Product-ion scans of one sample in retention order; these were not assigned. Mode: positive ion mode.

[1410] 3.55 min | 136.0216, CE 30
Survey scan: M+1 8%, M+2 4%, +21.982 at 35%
strong (>30%): 54.4479 69.9151 84.5367 85.5013 89.2137 91.2880 136.0214

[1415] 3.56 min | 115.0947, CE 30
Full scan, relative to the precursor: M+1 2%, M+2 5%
strong (>30%): 79.8131 89.3442

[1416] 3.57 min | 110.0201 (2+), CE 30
strong (>30%): 70.5951 85.5842 107.7500 135.3028 146.3811

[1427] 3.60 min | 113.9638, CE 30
strong (>30%): 68.5527 97.4227
medium (5-30%): 52.5363 55.2034 57.5465 58.1526 61.9620

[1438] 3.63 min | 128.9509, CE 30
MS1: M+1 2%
strong (>30%): 54.8966 77.5693 100.5525 103.2461 103.8872 112.1219

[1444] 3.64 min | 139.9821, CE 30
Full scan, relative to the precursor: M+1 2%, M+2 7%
strong (>30%): 116.9658 139.9822
medium (5-30%): 80.1275 115.2035 120.8292 135.7858

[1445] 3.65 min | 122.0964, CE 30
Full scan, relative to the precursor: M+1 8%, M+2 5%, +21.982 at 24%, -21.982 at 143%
strong (>30%): 59.1537

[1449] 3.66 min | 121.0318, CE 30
strong (>30%): 68.4662 68.4699 97.4257 103.6111 105.4995
medium (5-30%): 65.6166

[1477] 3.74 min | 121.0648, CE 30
strong (>30%): 94.7473 96.2200 97.4264

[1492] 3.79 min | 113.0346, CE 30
strong (>30%): 50.7677 83.1514 100.8784

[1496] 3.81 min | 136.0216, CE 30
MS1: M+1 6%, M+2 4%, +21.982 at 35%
strong (>30%): 68.2455 91.0436 100.2926 106.1822 107.7654 110.1110 136.0215

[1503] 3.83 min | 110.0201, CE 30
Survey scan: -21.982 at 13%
strong (>30%): 65.5622 66.9854 69.9967 71.5936 83.0164

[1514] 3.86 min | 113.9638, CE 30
strong (>30%): 65.1910 69.4348 78.4936 90.1497 95.2832 97.4262 101.3889

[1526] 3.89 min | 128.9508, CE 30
strong (>30%): 57.7071 69.7116 78.8020 96.2194 112.9114

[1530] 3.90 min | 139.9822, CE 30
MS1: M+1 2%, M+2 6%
strong (>30%): 69.0484 116.9661 120.0080 139.9824

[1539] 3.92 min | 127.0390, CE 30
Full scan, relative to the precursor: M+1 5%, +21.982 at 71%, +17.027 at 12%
strong (>30%): 51.4670 59.0660 69.9805 82.3269 83.2594 97.4251 100.6784

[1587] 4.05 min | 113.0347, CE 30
strong (>30%): 50.7126 61.2616 61.8784 75.2349 76.7597 90.1961

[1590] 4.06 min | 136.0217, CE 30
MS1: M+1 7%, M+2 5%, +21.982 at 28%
strong (>30%): 67.0136 110.7295 113.2475 136.0216
medium (5-30%): 52.9058 72.7173

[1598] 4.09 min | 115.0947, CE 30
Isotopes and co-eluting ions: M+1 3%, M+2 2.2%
strong (>30%): 53.1042 66.9563 71.8738 75.8236 86.1229 112.9648

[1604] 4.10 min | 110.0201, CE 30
strong (>30%): 50.0821 65.0031 65.5188 68.6301 68.6338 69.7667 74.8594 97.4264

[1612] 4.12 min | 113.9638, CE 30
strong (>30%): 68.5511 97.4254
medium (5-30%): 66.5400 78.2672 78.9588 88.8931

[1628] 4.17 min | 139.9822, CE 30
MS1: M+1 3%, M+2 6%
strong (>30%): 97.4252 116.9661 139.9818
medium (5-30%): 61.1950 70.6032 87.2068

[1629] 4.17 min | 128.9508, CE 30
strong (>30%): 52.2343 54.9569 68.8212 88.2111 91.7888 97.4232

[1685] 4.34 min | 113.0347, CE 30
strong (>30%): 52.9910 54.5200 63.6244 70.5854 70.5902 100.2913

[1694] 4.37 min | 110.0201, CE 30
strong (>30%): 70.5878 85.9472

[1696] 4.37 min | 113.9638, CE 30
strong (>30%): 92.6160 97.4273

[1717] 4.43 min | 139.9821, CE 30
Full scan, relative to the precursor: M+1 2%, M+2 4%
strong (>30%): 116.9657 139.9818
medium (5-30%): 63.0059 80.9452

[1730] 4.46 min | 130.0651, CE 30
strong (>30%): 53.2485 54.9716 75.6396

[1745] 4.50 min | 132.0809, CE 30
strong (>30%): 89.1468 92.1209 95.4032

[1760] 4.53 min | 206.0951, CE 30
strong (>30%): 147.0635 189.0739
medium (5-30%): 119.0686 145.0843 146.0600 160.0953
weak (<5%): 133.0842 171.0636 188.0707 190.0766

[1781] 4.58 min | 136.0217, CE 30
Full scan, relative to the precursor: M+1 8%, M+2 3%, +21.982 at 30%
strong (>30%): 136.0216
medium (5-30%): 68.9002 105.8115 118.3845 124.1607

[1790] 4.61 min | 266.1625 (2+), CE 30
strong (>30%): 123.0440 222.1127
medium (5-30%): 74.0606 112.1118 129.1385 165.0542 166.0861 293.1856 310.2138 367.2696

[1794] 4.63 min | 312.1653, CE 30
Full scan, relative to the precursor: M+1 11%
strong (>30%): 84.0808 87.0442 103.0385 103.0754 221.1017 267.1061 312.1645
medium (5-30%): 70.0656 86.0965

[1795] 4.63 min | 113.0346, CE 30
strong (>30%): 64.4495 70.5895 72.0143

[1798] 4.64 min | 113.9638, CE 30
strong (>30%): 50.3211 57.4623 63.4120 64.8949 67.7904 87.9461 97.4255 108.4437

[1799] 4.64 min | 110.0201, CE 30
strong (>30%): 68.6331 97.4251
medium (5-30%): 55.7740 58.5817 89.6052

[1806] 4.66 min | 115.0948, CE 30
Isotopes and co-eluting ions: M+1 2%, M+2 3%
strong (>30%): 65.3411 112.9024

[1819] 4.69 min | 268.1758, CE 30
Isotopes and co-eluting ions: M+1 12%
strong (>30%): 70.0657 84.0698 84.0812 103.0390 110.0717 147.0650 149.1355 166.8824 223.1178 255.0613

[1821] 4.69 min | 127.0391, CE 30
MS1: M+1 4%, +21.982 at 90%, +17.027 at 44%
strong (>30%): 64.4377 67.6116 70.6072 71.8885 81.5290 114.9683

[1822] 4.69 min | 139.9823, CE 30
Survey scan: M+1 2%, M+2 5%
strong (>30%): 116.9659 139.9820
medium (5-30%): 55.2185 56.4121 70.5890 71.4488 79.9112 98.7407 114.2576

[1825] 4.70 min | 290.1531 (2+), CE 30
strong (>30%): 70.0657 85.0286 86.0967 417.2450
medium (5-30%): 97.0286 127.0388 248.1309 304.1616 328.1613 418.2471

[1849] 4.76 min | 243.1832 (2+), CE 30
strong (>30%): 102.0914 123.1169 243.1837 302.1959
medium (5-30%): 62.0608 69.3537 69.3570 81.0704 97.4226 424.3073

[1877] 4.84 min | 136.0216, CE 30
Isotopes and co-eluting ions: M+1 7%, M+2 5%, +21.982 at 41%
strong (>30%): 57.1548 57.7898 62.4533 66.1890 70.3265 85.0030 97.4257 103.7466 118.1740 136.0219

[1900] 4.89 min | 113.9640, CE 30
strong (>30%): 55.0094 56.2475 70.6574 81.4076 86.0990 92.2381

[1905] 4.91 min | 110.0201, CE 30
strong (>30%): 70.4428 74.8543 97.4252

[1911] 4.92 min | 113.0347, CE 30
strong (>30%): 84.8374 97.4246

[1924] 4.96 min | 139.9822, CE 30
strong (>30%): 68.0926 116.9659 128.9550 139.9821

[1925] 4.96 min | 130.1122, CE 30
strong (>30%): 68.4047 68.4086 76.8230 97.4257
medium (5-30%): 51.5884 52.2312 70.4877 84.0452 94.0416 128.0825

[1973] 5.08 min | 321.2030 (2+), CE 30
strong (>30%): 70.0656
medium (5-30%): 72.0812 84.0811 87.0441 129.1024 215.1388 269.1600 289.6873 410.2401 427.2661

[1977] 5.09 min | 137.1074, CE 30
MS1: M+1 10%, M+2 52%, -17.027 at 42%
strong (>30%): 68.7551 68.7590 97.4253 137.1072
medium (5-30%): 56.7070 63.6895 63.8967 67.5036 75.7314 93.4433

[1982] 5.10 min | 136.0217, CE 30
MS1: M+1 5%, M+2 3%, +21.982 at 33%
strong (>30%): 62.0290 66.0634 67.0173 97.0356 136.0214

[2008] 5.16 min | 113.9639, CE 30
strong (>30%): 69.0679 69.0713 74.9480 82.9684 99.9532

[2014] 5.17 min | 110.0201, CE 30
strong (>30%): 66.6455 70.4416 97.4230

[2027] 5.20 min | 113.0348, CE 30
strong (>30%): 60.5311 76.4595 79.5578 81.0409 94.4841 97.4253

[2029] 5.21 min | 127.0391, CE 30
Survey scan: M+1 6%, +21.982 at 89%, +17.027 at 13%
strong (>30%): 53.1130 54.8901 68.8850 71.0008 97.4245 118.9670

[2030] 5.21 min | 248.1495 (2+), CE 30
strong (>30%): 100.0756 248.1496
medium (5-30%): 68.8809 101.0597 118.0862 212.1282 230.1396
weak (<5%): 82.0653 97.4236 144.0656

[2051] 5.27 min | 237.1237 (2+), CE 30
strong (>30%): 117.0546 118.0319 130.0653 152.0706 152.5941 154.0862 159.6019 188.0705 196.1103 205.6060

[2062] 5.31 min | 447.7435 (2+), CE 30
strong (>30%): 70.0656 215.1391 680.3455
medium (5-30%): 68.0062 86.0966 97.4255 447.7437 567.2640 652.3502 681.3464

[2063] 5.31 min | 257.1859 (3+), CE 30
strong (>30%): 83.0857 84.0809 102.0912 129.1020 257.1852
medium (5-30%): 81.0702 123.1169 147.1131 193.1387 194.1535

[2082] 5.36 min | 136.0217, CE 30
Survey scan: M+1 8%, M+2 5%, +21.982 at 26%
strong (>30%): 53.5423 56.6869 71.4702 136.0216
medium (5-30%): 56.2735 86.3836

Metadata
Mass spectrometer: Thermo Scientific Q Exactive Plus
MassIVE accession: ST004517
